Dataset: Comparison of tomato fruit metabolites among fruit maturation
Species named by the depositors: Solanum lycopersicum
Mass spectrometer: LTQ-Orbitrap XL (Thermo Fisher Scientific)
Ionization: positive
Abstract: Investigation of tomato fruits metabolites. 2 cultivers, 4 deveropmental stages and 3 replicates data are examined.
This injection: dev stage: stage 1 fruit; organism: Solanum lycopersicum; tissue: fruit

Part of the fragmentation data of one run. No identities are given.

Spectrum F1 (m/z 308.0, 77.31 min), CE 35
(201.8,923),(207.9,364),(209.0,202),(243.9,3755),(244.9,627),(265.9,2922)
(279.9,6836),(280.9,184),(290.1,637),(307.9,10000)

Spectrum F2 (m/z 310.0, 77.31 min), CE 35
(202.0,277),(203.9,504),(207.9,256),(244.0,1211),(245.2,296),(245.9,1954)
(247.1,268),(267.8,3186),(281.8,6846),(309.9,10000)

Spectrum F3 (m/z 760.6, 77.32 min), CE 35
(397.3,471),(441.1,472),(478.2,589),(496.4,1026),(503.1,438),(504.3,809)
(522.3,457),(547.1,10000),(715.0,419),(743.1,1196)

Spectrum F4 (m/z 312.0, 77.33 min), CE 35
(203.8,569),(246.0,2125),(247.2,768),(248.0,986),(266.7,391),(269.9,3196)
(283.9,7275),(294.1,1321),(295.1,462),(311.9,10000)

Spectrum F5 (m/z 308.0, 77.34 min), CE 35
(174.8,201),(202.0,868),(208.1,218),(209.0,307),(243.9,3665),(245.0,516)
(265.8,3291),(279.9,7310),(290.1,513),(307.9,10000)

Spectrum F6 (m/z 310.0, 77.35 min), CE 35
(202.0,274),(203.8,538),(208.1,203),(244.0,1378),(245.9,2396),(247.0,215)
(267.8,3232),(281.9,6763),(292.1,495),(309.9,10000)

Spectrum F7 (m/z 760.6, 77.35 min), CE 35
(264.9,487),(309.0,356),(353.2,367),(496.3,583),(503.3,476),(504.2,385)
(547.2,10000),(702.3,353),(742.1,287),(742.9,1008)

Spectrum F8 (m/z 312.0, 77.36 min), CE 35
(203.9,709),(210.8,374),(246.0,2693),(247.0,583),(248.0,1148),(267.0,366)
(269.8,3635),(283.9,7817),(294.2,957),(311.9,10000)

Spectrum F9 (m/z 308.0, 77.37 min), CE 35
(202.0,961),(208.0,353),(208.9,392),(243.9,3821),(245.0,677),(265.8,3230)
(279.9,7510),(280.9,301),(290.1,482),(307.9,10000)

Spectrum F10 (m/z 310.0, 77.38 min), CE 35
(201.9,347),(203.9,629),(209.0,241),(244.0,1094),(245.8,2715),(247.0,379)
(267.8,2986),(281.9,6997),(292.1,320),(309.9,10000)

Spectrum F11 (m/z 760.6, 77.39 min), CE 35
(352.9,466),(415.1,359),(459.3,324),(478.4,455),(496.3,956),(503.3,480)
(504.3,663),(547.2,10000),(742.5,865),(743.2,1838)

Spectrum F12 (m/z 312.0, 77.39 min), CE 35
(203.8,744),(205.9,624),(245.9,2156),(247.2,991),(248.0,1313),(269.8,3464)
(283.9,8408),(294.1,940),(295.1,400),(311.9,10000)

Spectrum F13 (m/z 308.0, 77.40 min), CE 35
(201.9,1121),(207.9,345),(209.0,358),(243.9,4014),(245.0,498),(265.8,3032)
(279.8,7017),(280.9,231),(290.1,508),(307.9,10000)

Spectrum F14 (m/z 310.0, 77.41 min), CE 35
(201.9,301),(203.9,745),(208.0,248),(244.0,1246),(245.8,3203),(247.0,398)
(267.8,3345),(281.9,7153),(292.1,344),(309.9,10000)

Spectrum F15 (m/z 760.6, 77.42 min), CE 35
(265.1,515),(309.0,587),(353.0,489),(371.2,277),(459.0,226),(478.2,253)
(496.3,668),(547.2,10000),(724.3,381),(743.0,1168)

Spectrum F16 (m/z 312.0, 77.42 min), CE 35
(203.9,635),(205.8,567),(245.9,2854),(247.0,626),(248.0,969),(269.8,3711)
(283.8,9033),(284.7,468),(294.0,1465),(311.9,10000)

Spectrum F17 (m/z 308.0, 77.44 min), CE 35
(174.9,198),(201.9,1129),(207.9,298),(209.0,369),(243.9,3708),(245.0,540)
(265.8,3113),(279.9,6953),(290.0,485),(307.9,10000)

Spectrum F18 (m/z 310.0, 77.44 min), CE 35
(202.0,257),(203.9,646),(244.0,1132),(245.1,269),(245.9,2725),(247.0,342)
(267.9,3267),(281.9,7080),(292.0,432),(309.9,10000)

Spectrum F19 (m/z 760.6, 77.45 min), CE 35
(264.8,410),(327.1,294),(459.0,346),(496.4,776),(502.7,303),(528.9,280)
(547.1,10000),(547.8,335),(742.2,435),(743.2,882)

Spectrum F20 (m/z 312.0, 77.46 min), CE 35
(203.9,690),(205.9,356),(245.9,2125),(247.0,312),(247.9,1304),(269.8,2727)
(283.9,7368),(294.0,1119),(294.9,291),(312.0,10000)

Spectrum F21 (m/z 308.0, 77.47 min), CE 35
(174.9,266),(201.9,807),(207.9,204),(209.0,339),(243.9,3589),(245.0,522)
(265.8,3376),(279.9,6592),(290.1,573),(307.9,10000)

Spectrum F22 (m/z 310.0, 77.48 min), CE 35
(201.9,348),(203.9,583),(209.0,194),(243.9,1281),(245.9,2773),(246.9,316)
(267.8,3108),(281.9,6807),(292.0,354),(309.8,10000)

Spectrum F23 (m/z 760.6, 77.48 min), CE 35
(308.9,318),(415.3,267),(459.0,356),(504.3,430),(547.1,10000),(548.2,225)
(561.2,459),(741.8,245),(742.9,721),(743.5,349)

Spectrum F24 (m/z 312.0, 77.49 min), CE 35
(203.9,635),(205.8,480),(210.1,463),(245.9,2651),(246.9,322),(247.9,1884)
(269.8,3752),(283.9,7949),(294.1,1554),(311.9,10000)

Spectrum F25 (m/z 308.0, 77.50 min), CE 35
(201.9,1056),(208.0,281),(209.0,318),(243.9,4353),(245.0,483),(265.8,3081)
(279.8,7383),(280.9,197),(290.1,644),(307.9,10000)

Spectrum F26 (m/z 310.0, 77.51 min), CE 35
(201.9,333),(203.9,544),(207.9,248),(243.9,1235),(246.0,2192),(246.9,308)
(267.8,3398),(281.9,7266),(292.1,352),(309.9,10000)

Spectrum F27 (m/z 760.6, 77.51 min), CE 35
(309.1,450),(478.4,329),(485.0,352),(496.1,621),(503.2,350),(504.3,577)
(547.1,10000),(704.7,306),(742.7,438),(743.3,1774)

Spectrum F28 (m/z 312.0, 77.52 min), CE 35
(203.9,309),(205.9,424),(245.9,2155),(246.9,361),(248.0,1019),(269.8,2446)
(283.8,7480),(284.8,322),(294.1,1254),(311.9,10000)

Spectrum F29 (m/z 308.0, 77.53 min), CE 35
(201.8,1037),(208.0,418),(209.0,431),(243.9,4434),(244.9,607),(265.8,3213)
(267.0,161),(279.9,7148),(290.1,623),(307.9,10000)

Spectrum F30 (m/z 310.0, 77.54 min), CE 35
(202.0,320),(203.9,578),(244.0,1282),(245.2,291),(245.9,2286),(247.0,276)
(267.8,2900),(281.9,7378),(292.0,370),(309.9,10000)

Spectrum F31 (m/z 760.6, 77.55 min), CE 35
(265.0,341),(353.1,307),(459.2,464),(496.1,553),(502.8,290),(504.3,596)
(547.2,10000),(742.6,1237),(743.4,549)

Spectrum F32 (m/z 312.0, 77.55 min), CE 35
(204.0,905),(205.8,401),(246.0,2441),(247.9,1497),(266.9,375),(269.9,2996)
(283.9,8643),(294.0,1247),(295.0,510),(311.9,10000)

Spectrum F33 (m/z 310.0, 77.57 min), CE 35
(201.9,304),(203.9,616),(208.2,245),(244.0,1210),(245.9,2590),(247.1,338)
(267.9,3479),(281.9,7275),(292.1,376),(309.9,10000)

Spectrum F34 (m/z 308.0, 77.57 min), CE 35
(174.7,173),(201.9,1067),(208.0,395),(209.0,317),(243.9,3757),(245.0,566)
(265.8,3035),(279.9,7070),(290.1,625),(307.9,10000)

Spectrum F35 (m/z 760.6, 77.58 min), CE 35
(264.3,498),(309.0,632),(449.5,300),(459.2,717),(496.3,517),(503.2,399)
(547.1,10000),(559.2,271),(561.5,428),(743.1,728)

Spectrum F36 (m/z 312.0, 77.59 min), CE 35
(181.9,290),(203.8,728),(246.0,2722),(247.0,457),(247.9,1058),(269.9,3264)
(284.0,8081),(294.1,1339),(294.9,408),(311.9,10000)

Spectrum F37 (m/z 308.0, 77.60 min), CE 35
(174.8,285),(201.9,1207),(208.0,228),(243.9,3840),(245.0,441),(265.8,2859)
(279.9,6958),(280.9,231),(290.1,557),(307.9,10000)

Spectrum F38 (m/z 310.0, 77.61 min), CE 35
(202.0,345),(203.8,634),(209.1,266),(243.9,1392),(245.9,2671),(247.0,455)
(267.9,3215),(281.9,6938),(292.1,309),(309.9,10000)

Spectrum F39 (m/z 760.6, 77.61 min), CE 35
(220.9,237),(264.9,506),(308.8,400),(478.3,235),(496.2,314),(504.4,1023)
(529.1,453),(547.2,10000),(679.2,281),(743.0,1234)

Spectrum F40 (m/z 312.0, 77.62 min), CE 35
(203.8,708),(206.1,447),(246.0,3164),(248.0,1339),(269.8,3926),(270.9,378)
(283.8,7847),(294.1,1377),(295.0,475),(311.9,10000)

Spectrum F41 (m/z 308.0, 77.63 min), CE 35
(174.9,161),(201.9,1172),(208.0,277),(209.0,379),(243.9,4226),(244.9,791)
(265.8,3081),(279.9,7178),(290.1,614),(307.9,10000)

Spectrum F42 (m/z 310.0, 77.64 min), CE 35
(201.9,316),(203.9,589),(244.0,1395),(245.3,289),(245.9,2401),(247.0,427)
(267.9,3562),(281.9,7607),(292.0,294),(309.9,10000)

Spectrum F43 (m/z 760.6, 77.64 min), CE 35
(308.7,426),(477.8,274),(496.3,691),(503.1,429),(504.4,630),(529.0,272)
(547.2,10000),(631.5,255),(742.7,1619),(743.5,760)

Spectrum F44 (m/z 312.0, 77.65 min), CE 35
(203.8,606),(246.0,3225),(247.3,470),(248.0,1530),(266.0,385),(269.8,3872)
(270.8,462),(283.9,8408),(294.2,1234),(311.9,10000)

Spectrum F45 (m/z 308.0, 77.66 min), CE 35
(201.9,1013),(208.0,283),(208.9,289),(243.9,3806),(245.0,613),(265.9,3071)
(279.9,7153),(280.9,253),(290.0,574),(308.0,10000)

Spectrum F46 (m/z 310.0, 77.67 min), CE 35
(202.0,305),(203.8,693),(243.9,1194),(245.3,226),(245.9,2776),(247.0,302)
(267.8,3120),(281.9,6997),(292.2,403),(309.9,10000)

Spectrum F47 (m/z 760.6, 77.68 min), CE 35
(223.1,354),(309.0,531),(352.9,326),(478.3,366),(496.2,677),(503.0,422)
(504.2,850),(547.2,10000),(742.7,589),(743.4,873)

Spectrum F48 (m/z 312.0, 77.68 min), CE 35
(203.9,594),(211.0,530),(245.9,2454),(247.1,348),(248.0,1112),(269.8,2247)
(283.9,6421),(294.0,1111),(295.0,407),(311.9,10000)

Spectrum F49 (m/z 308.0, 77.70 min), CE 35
(201.9,1173),(208.0,222),(209.0,267),(243.9,3652),(245.0,421),(265.9,2952)
(279.9,6919),(280.9,255),(290.0,613),(307.9,10000)

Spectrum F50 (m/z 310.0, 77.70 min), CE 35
(201.9,368),(203.9,870),(208.0,206),(243.9,1398),(245.9,3298),(246.9,305)
(267.9,3140),(281.9,7388),(292.1,376),(309.8,10000)

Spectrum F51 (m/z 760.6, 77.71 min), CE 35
(264.8,533),(308.9,267),(353.0,363),(478.4,239),(496.3,309),(503.2,242)
(529.0,238),(547.1,10000),(742.0,511),(743.1,1711)

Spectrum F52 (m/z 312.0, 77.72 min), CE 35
(205.9,551),(210.1,396),(245.9,3447),(247.1,763),(248.0,1714),(269.8,3948)
(283.9,7837),(294.1,1247),(294.9,389),(312.0,10000)

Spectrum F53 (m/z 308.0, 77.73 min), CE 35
(174.9,180),(201.9,1080),(208.0,209),(208.9,332),(243.9,3877),(245.0,556)
(265.8,2998),(279.9,7329),(290.0,789),(307.9,10000)

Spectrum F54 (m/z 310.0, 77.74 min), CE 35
(201.8,326),(203.9,875),(209.0,240),(243.9,1420),(245.9,2673),(247.0,377)
(267.9,3320),(281.9,8013),(291.9,295),(309.9,10000)

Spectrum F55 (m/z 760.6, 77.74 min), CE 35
(265.0,338),(309.0,356),(459.1,451),(478.2,278),(496.3,518),(504.4,411)
(547.2,10000),(554.3,336),(742.7,743),(743.4,346)

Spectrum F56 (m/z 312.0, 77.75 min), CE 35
(203.9,760),(206.0,321),(211.1,245),(245.9,2367),(246.9,411),(247.9,1263)
(269.9,3250),(283.8,7578),(294.0,1606),(311.9,10000)

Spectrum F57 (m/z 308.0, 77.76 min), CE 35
(202.0,1054),(208.1,355),(209.0,383),(243.9,4167),(245.0,511),(265.8,3474)
(279.8,6885),(281.0,206),(290.2,449),(307.9,10000)

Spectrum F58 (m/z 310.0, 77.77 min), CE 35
(202.0,284),(203.8,831),(243.9,1243),(245.2,350),(245.9,2192),(247.0,266)
(267.8,3298),(281.9,6914),(292.0,296),(309.9,10000)

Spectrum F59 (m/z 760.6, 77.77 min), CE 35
(309.1,436),(459.1,317),(478.2,428),(496.3,398),(503.4,1051),(504.3,554)
(547.2,10000),(725.1,459),(742.5,532),(743.3,1963)

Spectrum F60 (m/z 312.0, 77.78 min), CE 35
(203.9,620),(205.7,422),(211.1,367),(245.9,2776),(248.0,1150),(269.8,3477)
(283.9,8105),(294.1,1133),(295.0,460),(311.9,10000)

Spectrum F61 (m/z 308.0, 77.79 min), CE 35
(174.9,156),(201.8,763),(208.0,272),(208.9,267),(243.9,3853),(244.9,372)
(265.8,3115),(279.9,6875),(290.0,555),(307.9,10000)

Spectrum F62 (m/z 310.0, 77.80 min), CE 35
(201.9,331),(203.8,667),(243.9,1329),(245.2,254),(246.0,2106),(247.0,229)
(267.9,3313),(281.9,7285),(292.1,234),(309.9,10000)

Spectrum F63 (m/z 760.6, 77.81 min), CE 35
(415.1,351),(441.0,247),(459.2,567),(496.5,418),(503.1,869),(504.5,1100)
(529.1,265),(547.2,10000),(742.2,544),(742.9,711)

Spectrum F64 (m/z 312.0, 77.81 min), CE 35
(204.0,615),(205.8,685),(210.1,529),(246.0,2529),(247.9,1689),(269.7,3733)
(283.9,9033),(294.0,1453),(295.1,494),(312.0,10000)

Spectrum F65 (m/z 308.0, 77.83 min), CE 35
(174.8,203),(201.8,1060),(207.9,303),(208.9,293),(243.9,3779),(245.0,548)
(265.8,3425),(279.9,7476),(290.0,536),(307.9,10000)

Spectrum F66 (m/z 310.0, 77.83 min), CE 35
(201.9,364),(203.9,679),(243.9,1433),(245.2,380),(245.9,2705),(247.1,372)
(267.8,3333),(281.9,7090),(292.1,370),(309.9,10000)

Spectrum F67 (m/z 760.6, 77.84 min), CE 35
(308.7,364),(353.1,393),(441.1,302),(496.1,461),(503.2,281),(504.3,883)
(547.1,10000),(561.3,342),(742.5,261),(743.1,1138)

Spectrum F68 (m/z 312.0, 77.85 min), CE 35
(203.8,1102),(210.0,378),(245.9,2974),(246.9,471),(248.1,1660),(269.8,4199)
(276.1,420),(284.0,9062),(294.0,1549),(312.0,10000)

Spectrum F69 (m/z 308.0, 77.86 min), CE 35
(174.9,175),(201.8,1098),(208.0,375),(209.0,334),(243.9,3672),(244.9,472)
(265.8,2769),(279.9,7168),(290.1,615),(307.9,10000)

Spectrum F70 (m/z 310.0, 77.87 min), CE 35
(201.8,339),(203.9,790),(243.9,1317),(245.0,263),(246.0,2220),(247.0,364)
(267.8,3225),(281.9,7075),(292.2,297),(309.8,10000)

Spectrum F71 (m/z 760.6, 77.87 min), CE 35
(309.0,670),(449.3,299),(459.1,236),(496.2,685),(503.1,286),(504.3,698)
(547.2,10000),(724.8,221),(740.0,229),(743.1,1154)

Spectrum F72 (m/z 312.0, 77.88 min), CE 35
(113.9,371),(203.8,502),(206.0,433),(245.9,1989),(247.1,746),(247.9,963)
(269.9,2668),(283.9,6870),(293.9,1030),(311.9,10000)

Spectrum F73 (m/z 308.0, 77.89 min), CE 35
(174.8,215),(201.8,1077),(207.9,390),(209.0,280),(243.9,3577),(245.0,450)
(265.8,3245),(279.9,7012),(290.0,489),(307.9,10000)

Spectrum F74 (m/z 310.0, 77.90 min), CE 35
(201.9,288),(203.8,723),(209.0,227),(243.9,1338),(245.9,2729),(246.9,322)
(267.8,3279),(281.8,7422),(292.0,362),(309.9,10000)

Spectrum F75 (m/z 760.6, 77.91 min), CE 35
(309.1,420),(353.1,366),(459.1,547),(496.3,374),(503.2,267),(504.5,273)
(547.1,10000),(629.2,318),(742.2,421),(743.2,1530)

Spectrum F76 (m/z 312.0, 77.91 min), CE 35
(204.0,391),(205.8,488),(245.9,2871),(247.0,372),(248.0,1129),(269.8,3384)
(283.9,7720),(294.0,1071),(295.1,473),(311.9,10000)

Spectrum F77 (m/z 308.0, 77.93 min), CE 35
(174.9,266),(201.9,1021),(208.0,217),(209.0,277),(243.9,3965),(245.0,446)
(265.9,3235),(279.9,7388),(290.1,640),(307.9,10000)

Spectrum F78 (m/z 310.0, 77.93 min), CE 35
(201.9,369),(203.9,592),(243.9,1212),(245.3,286),(245.9,2338),(247.1,318)
(267.9,3188),(281.9,6650),(292.2,346),(309.9,10000)

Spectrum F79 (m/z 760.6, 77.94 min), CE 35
(264.9,403),(308.8,307),(353.1,266),(363.5,215),(496.1,469),(503.3,324)
(504.1,430),(547.1,10000),(741.6,234),(743.2,1335)

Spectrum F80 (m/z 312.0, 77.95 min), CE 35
(203.9,765),(211.0,368),(246.0,2087),(247.1,603),(248.0,1301),(269.8,3582)
(283.9,7710),(294.0,1503),(295.0,412),(312.0,10000)

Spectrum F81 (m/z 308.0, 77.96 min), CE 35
(175.0,174),(201.9,1054),(207.9,217),(209.0,271),(243.9,3823),(245.0,497)
(265.8,3174),(279.9,6948),(290.0,517),(307.9,10000)

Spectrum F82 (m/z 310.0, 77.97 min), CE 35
(201.9,328),(203.9,639),(243.9,1208),(245.9,3052),(247.0,337),(267.8,3232)
(282.0,7354),(292.1,285),(309.8,10000)

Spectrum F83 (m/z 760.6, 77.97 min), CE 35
(265.0,479),(309.0,540),(459.1,627),(496.2,471),(503.1,320),(504.5,272)
(547.1,10000),(561.2,632),(742.4,628),(743.2,1105)

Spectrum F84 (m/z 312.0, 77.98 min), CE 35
(203.9,737),(246.0,2896),(246.9,468),(247.9,1989),(269.9,3501),(270.9,467)
(283.9,8296),(294.1,899),(295.0,551),(311.9,10000)

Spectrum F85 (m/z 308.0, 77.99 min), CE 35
(201.9,891),(208.0,322),(208.9,312),(244.0,3838),(244.9,618),(265.8,3743)
(279.9,6514),(281.0,193),(290.1,621),(307.9,10000)

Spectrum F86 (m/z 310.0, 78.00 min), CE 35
(201.9,294),(203.8,657),(208.9,316),(243.9,1266),(245.9,2678),(247.0,353)
(267.8,3550),(281.9,7427),(292.0,260),(309.9,10000)

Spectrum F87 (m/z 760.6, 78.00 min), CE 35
(264.9,422),(309.1,394),(353.0,481),(459.2,413),(478.2,571),(496.3,486)
(503.1,753),(504.3,280),(547.2,10000),(743.2,1091)

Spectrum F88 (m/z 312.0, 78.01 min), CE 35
(203.8,529),(205.7,448),(210.1,358),(245.9,2688),(248.0,1461),(269.8,3523)
(283.8,7769),(294.0,1277),(295.0,465),(311.9,10000)

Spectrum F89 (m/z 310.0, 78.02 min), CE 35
(201.8,333),(203.9,775),(243.9,1140),(245.3,486),(246.0,2285),(246.9,257)
(267.9,3181),(281.9,7329),(292.1,322),(309.9,10000)

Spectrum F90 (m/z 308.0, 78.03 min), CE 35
(201.9,909),(208.0,236),(209.0,261),(243.9,4150),(245.0,556),(265.8,3359)
(279.9,7017),(280.9,218),(290.1,654),(307.9,10000)

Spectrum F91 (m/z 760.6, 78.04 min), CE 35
(353.1,283),(396.8,615),(485.0,413),(496.1,218),(503.1,818),(504.2,525)
(546.6,1016),(547.2,10000),(577.5,317),(742.8,556)

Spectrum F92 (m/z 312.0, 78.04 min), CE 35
(203.8,892),(205.8,637),(211.0,367),(245.9,2571),(248.0,1120),(269.8,3589)
(276.2,344),(283.9,8403),(294.0,1407),(311.9,10000)

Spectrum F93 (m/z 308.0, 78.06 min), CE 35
(201.9,1044),(207.9,191),(209.0,314),(243.9,3455),(245.0,467),(265.9,3120)
(279.9,6714),(280.9,277),(290.0,425),(307.9,10000)

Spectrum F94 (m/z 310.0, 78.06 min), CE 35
(201.9,299),(203.9,630),(209.0,263),(243.9,1276),(245.9,2313),(247.0,302)
(267.8,2927),(281.9,6812),(292.0,350),(309.9,10000)

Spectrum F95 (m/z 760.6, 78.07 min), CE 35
(265.0,509),(308.9,485),(459.3,498),(496.4,497),(503.3,622),(504.3,349)
(529.1,268),(547.2,10000),(741.6,360),(743.1,1109)

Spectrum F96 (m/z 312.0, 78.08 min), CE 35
(203.9,890),(205.8,567),(245.9,2693),(246.9,751),(247.9,1515),(269.9,3977)
(283.9,8110),(294.0,1215),(294.9,440),(311.8,10000)

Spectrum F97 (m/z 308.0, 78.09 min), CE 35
(174.9,248),(201.8,1099),(207.9,409),(209.1,328),(243.9,4001),(245.0,648)
(265.9,3201),(279.9,6938),(289.9,631),(307.9,10000)

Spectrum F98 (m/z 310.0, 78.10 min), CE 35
(201.9,314),(203.9,609),(209.0,240),(243.9,1200),(246.0,2202),(247.0,294)
(267.8,3259),(281.9,7036),(292.0,406),(309.9,10000)

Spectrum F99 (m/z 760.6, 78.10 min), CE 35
(309.1,516),(353.1,341),(458.9,385),(496.2,572),(503.2,341),(504.3,318)
(547.1,10000),(606.7,271),(724.7,299),(743.2,645)

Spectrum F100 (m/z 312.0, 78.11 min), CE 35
(203.9,493),(211.0,411),(246.0,2778),(247.1,302),(248.0,1345),(269.8,3069)
(271.1,273),(283.9,8262),(294.2,1877),(311.9,10000)
